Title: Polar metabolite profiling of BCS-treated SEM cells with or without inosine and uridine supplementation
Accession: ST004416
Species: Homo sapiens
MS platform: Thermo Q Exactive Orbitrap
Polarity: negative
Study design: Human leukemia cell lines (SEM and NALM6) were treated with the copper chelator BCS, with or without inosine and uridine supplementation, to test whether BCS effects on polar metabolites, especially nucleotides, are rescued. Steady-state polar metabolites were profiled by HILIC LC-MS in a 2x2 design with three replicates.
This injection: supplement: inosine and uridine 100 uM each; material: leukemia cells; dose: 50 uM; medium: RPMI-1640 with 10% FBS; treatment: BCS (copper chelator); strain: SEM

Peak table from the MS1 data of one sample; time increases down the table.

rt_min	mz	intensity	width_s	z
14.65	533.078	2.1e4	8	-
14.67	185.156	2.8e4	24	-
14.67	385.042	2.5e4	17	-
14.67	134.917	2.2e4	12	-
14.67	168.083	2.2e4	42	-
14.69	468.959	3.0e4	47	-
14.69	395.171	2.5e4	8	-
14.69	287.953	2.3e4	10	-
14.69	137.045	2.2e4	17	-
14.71	194.907	8.0e5	169	-
14.71	185.988	2.7e5	34	-
14.71	384.003	2.4e5	17	1
14.71	195.907	1.3e5	163	-
14.71	141.021	1.2e5	21	-
14.71	196.904	4.2e4	33	-
14.71	210.932	3.1e4	65	-
14.71	185.119	2.8e4	57	-
14.71	169.027	2.0e4	16	-
14.73	229.977	6.8e5	29	-
14.73	231.973	3.9e4	27	-
14.73	135.972	3.7e4	118	-
14.73	572.001	3.2e4	30	-
14.73	531.976	2.2e4	15	-
14.75	427.940	3.7e4	42	-
14.75	298.987	3.0e4	21	-
14.75	381.988	2.3e4	15	-
14.75	487.201	2.1e4	19	-
14.77	254.982	9.3e5	16	1
14.77	312.008	1.1e5	267	-
14.77	275.041	9.2e4	16	-
14.77	273.942	3.1e4	60	-
14.77	377.036	2.9e4	21	-
14.77	226.182	2.8e4	30	-
14.77	165.032	2.5e4	17	-
14.77	477.052	2.5e4	23	-
14.77	205.000	2.1e4	16	-
14.79	369.003	1.1e5	14	-
14.79	171.001	3.5e4	88	-
14.79	294.904	3.2e4	37	-
14.79	431.046	2.3e4	23	-
14.81	417.067	5.1e4	68	-
14.83	494.890	5.0e4	42	-
14.83	155.990	3.6e4	33	-
14.83	398.967	3.3e4	14	-
14.83	281.249	2.5e4	42	-
14.83	118.024	2.4e4	6	-
14.85	129.021	1.2e6	5	-
14.85	272.883	2.0e5	73	-
14.85	305.015	5.4e4	13	-
14.85	163.016	2.9e4	23	-
14.85	216.993	2.9e4	33	-
14.85	325.014	2.6e4	14	-
14.85	127.042	2.5e4	17	-
14.85	156.003	2.5e4	13	-
14.85	269.212	2.4e4	19	-
14.85	121.001	2.4e4	12	-
14.85	501.216	2.3e4	30	-
14.87	80.965	7.2e5	18	-
14.87	479.068	6.0e4	24	-
14.87	309.916	3.7e4	110	-
14.87	379.052	3.3e4	16	-
14.87	135.946	2.7e4	13	-
14.87	503.049	2.7e4	14	-
14.87	174.964	2.6e4	6	-
14.87	394.755	2.4e4	18	-
14.87	176.934	2.2e4	25	-
14.87	206.047	2.2e4	8	-
14.87	341.109	2.0e4	14	-
14.89	124.005	3.1e4	22	-
14.89	264.899	2.7e4	21	-
14.89	155.073	2.3e4	10	-
14.91	340.204	5.8e4	17	-
14.91	143.036	2.5e4	62	-
14.91	215.020	2.2e4	19	-
14.91	127.053	2.0e4	7	-
14.93	138.021	6.3e5	87	-
14.93	118.010	3.3e4	40	-
14.93	334.998	3.2e4	54	-
14.93	139.011	3.2e4	27	-
14.93	586.992	3.0e4	24	-
14.93	123.058	2.7e4	62	-
14.93	401.036	2.6e4	36	-
14.93	138.972	2.5e4	28	-
14.93	186.990	2.5e4	17	-
14.95	390.032	3.7e4	14	-
14.95	151.995	3.1e4	124	-
14.95	288.975	2.7e4	27	-
14.95	330.980	2.2e4	18	-
14.97	129.021	1.3e6	13	-
14.97	218.945	4.3e4	136	-
14.97	241.036	2.9e4	29	-
14.97	184.992	2.7e4	10	-
14.99	378.988	3.5e5	19	1
14.99	332.063	6.8e4	11	-
14.99	153.994	3.4e4	11	-
14.99	323.984	3.3e4	23	-
14.99	295.885	2.5e4	42	-
14.99	277.145	2.3e4	21	-
15.01	99.009	4.7e5	101	-
15.01	124.005	4.0e4	7	-
